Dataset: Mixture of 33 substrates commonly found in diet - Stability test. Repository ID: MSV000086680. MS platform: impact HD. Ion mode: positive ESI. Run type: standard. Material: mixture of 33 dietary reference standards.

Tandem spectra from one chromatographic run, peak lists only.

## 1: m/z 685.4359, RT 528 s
```text
- 685.435 | 999
```

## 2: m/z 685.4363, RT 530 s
```text
- 685.436 | 999
```

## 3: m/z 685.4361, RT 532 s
```text
- 685.436 | 999
```

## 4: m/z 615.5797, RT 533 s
```text
- 615.580 | 999
- 267.121 | 24
- 173.136 | 22
- 613.566 | 21
- 195.105 | 20
- 283.154 | 18
- 256.126 | 18
```

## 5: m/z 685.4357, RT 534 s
```text
- 685.435 | 999
```

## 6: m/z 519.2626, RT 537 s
```text
- 519.262 | 999
- 517.370 | 133
- 132.102 | 71
- 337.104 | 55
- 307.151 | 41
```

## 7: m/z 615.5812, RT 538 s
```text
- 615.579 | 999
- 196.993 | 31
- 197.082 | 25
- 181.083 | 23
- 295.164 | 22
- 613.444 | 20
```

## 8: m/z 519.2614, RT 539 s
```text
- 519.262 | 999
- 517.372 | 89
- 261.115 | 58
- 123.041 | 50
- 303.118 | 45
```

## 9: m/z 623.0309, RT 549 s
```text
- 623.031 | 999
- 540.004 | 724
- 558.019 | 283
- 477.989 | 271
- 475.996 | 186
- 455.984 | 126
- 393.970 | 103
- 541.010 | 88
- 413.972 | 83
- 415.977 | 76
- 331.957 | 69
- 457.983 | 60
- 289.944 | 57
- 353.959 | 55
- 351.958 | 52
```

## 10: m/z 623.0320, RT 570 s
```text
- 623.032 | 999
- 540.006 | 823
- 477.990 | 313
- 558.018 | 306
- 475.994 | 153
- 393.971 | 144
- 455.988 | 141
- 413.978 | 98
- 415.973 | 96
- 541.008 | 95
- 331.955 | 94
- 457.984 | 54
- 351.960 | 46
- 289.945 | 42
- 269.938 | 40
- 559.023 | 36
```

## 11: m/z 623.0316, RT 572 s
```text
- 623.032 | 999
- 540.006 | 760
- 477.990 | 311
- 558.018 | 305
- 475.994 | 174
- 393.971 | 152
- 455.988 | 124
- 415.973 | 108
- 413.977 | 93
- 541.007 | 88
- 331.955 | 70
- 351.962 | 47
- 289.942 | 46
- 478.989 | 38
- 457.984 | 37
- 353.957 | 34
```

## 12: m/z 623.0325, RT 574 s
```text
- 623.033 | 999
- 540.007 | 819
- 477.991 | 300
- 558.018 | 290
- 475.994 | 177
- 393.971 | 170
- 455.990 | 137
- 413.978 | 94
- 541.010 | 92
- 415.974 | 91
- 331.955 | 77
- 351.962 | 68
- 289.945 | 58
- 457.985 | 45
- 291.941 | 36
- 559.019 | 35
```

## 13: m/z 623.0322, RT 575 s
```text
- 623.032 | 999
- 540.006 | 803
- 477.990 | 285
- 558.018 | 283
- 475.995 | 180
- 393.970 | 165
- 455.989 | 151
- 415.972 | 126
- 413.978 | 112
- 541.010 | 85
- 331.955 | 66
- 351.960 | 66
- 353.957 | 49
- 457.984 | 46
- 289.944 | 43
- 559.021 | 38
```

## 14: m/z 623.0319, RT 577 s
```text
- 623.032 | 999
- 540.006 | 861
- 477.989 | 367
- 558.017 | 322
- 475.995 | 195
- 393.972 | 194
- 455.987 | 193
- 413.978 | 126
- 415.974 | 117
- 331.954 | 106
- 541.007 | 104
- 351.961 | 80
- 457.985 | 64
- 289.944 | 54
- 353.958 | 48
- 478.988 | 42
- 290.926 | 39
- 559.021 | 37
- 291.939 | 36
```

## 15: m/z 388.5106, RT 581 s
```text
- 149.024 | 999
- 192.966 | 161
- 210.973 | 106
- 115.960 | 74
- 317.866 | 68
- 167.036 | 63
- 258.858 | 62
- 248.912 | 58
- 345.035 | 58
- 186.931 | 55
- 302.854 | 53
- 197.961 | 52
```

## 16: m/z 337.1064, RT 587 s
```text
- 215.986 | 999
- 197.976 | 969
- 179.965 | 618
- 101.950 | 459
- 168.964 | 118
- 196.956 | 115
- 337.104 | 103
- 119.962 | 96
- 98.976 | 90
- 217.984 | 83
- 134.954 | 78
- 198.984 | 75
- 118.946 | 62
- 199.975 | 62
- 258.989 | 61
- 150.953 | 53
- 154.932 | 53
- 152.931 | 52
- 296.898 | 51
- 110.071 | 50
- 275.992 | 50
- 164.986 | 49
```

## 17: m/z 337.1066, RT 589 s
```text
- 215.987 | 999
- 197.975 | 659
- 101.951 | 444
- 179.965 | 206
- 119.961 | 189
- 258.994 | 99
- 155.981 | 96
- 137.974 | 79
- 216.982 | 73
- 198.979 | 71
- 174.984 | 60
- 166.977 | 58
- 196.955 | 58
- 217.985 | 52
- 178.915 | 50
- 169.956 | 48
- 186.931 | 48
```

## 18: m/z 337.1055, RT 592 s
```text
- 215.987 | 999
- 197.976 | 846
- 101.951 | 549
- 179.965 | 406
- 119.962 | 148
- 178.948 | 97
- 155.982 | 81
- 165.939 | 78
- 217.982 | 68
- 257.977 | 66
- 186.930 | 62
- 337.107 | 58
- 195.927 | 53
- 277.002 | 53
- 192.939 | 52
- 151.941 | 50
- 252.944 | 49
- 258.968 | 48
- 125.962 | 46
```

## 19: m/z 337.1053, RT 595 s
```text
- 215.987 | 999
- 197.976 | 769
- 101.952 | 568
- 179.965 | 264
- 119.963 | 140
- 337.103 | 114
- 216.990 | 77
- 168.965 | 71
- 164.991 | 69
- 178.948 | 69
- 275.984 | 68
- 215.945 | 60
- 199.981 | 58
- 226.942 | 57
- 155.983 | 56
- 137.973 | 55
- 134.958 | 55
```

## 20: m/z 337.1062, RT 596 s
```text
- 215.986 | 999
- 197.975 | 654
- 179.966 | 438
- 101.951 | 340
- 119.962 | 211
- 337.108 | 111
- 168.966 | 94
- 200.966 | 75
- 198.985 | 72
- 199.980 | 68
- 196.956 | 65
- 217.983 | 64
- 216.983 | 63
- 257.976 | 60
- 234.952 | 53
```

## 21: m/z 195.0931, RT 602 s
```text
- 150.973 | 999
- 132.962 | 680
- 138.069 | 480
- 90.951 | 254
- 142.956 | 207
- 195.091 | 167
- 148.977 | 166
- 168.984 | 159
- 72.940 | 142
- 88.971 | 105
- 72.083 | 100
- 123.046 | 97
- 70.960 | 84
- 139.071 | 78
- 108.962 | 76
- 110.073 | 75
- 124.117 | 72
- 100.946 | 69
- 173.987 | 67
- 111.990 | 63
- 119.956 | 55
- 130.000 | 51
```
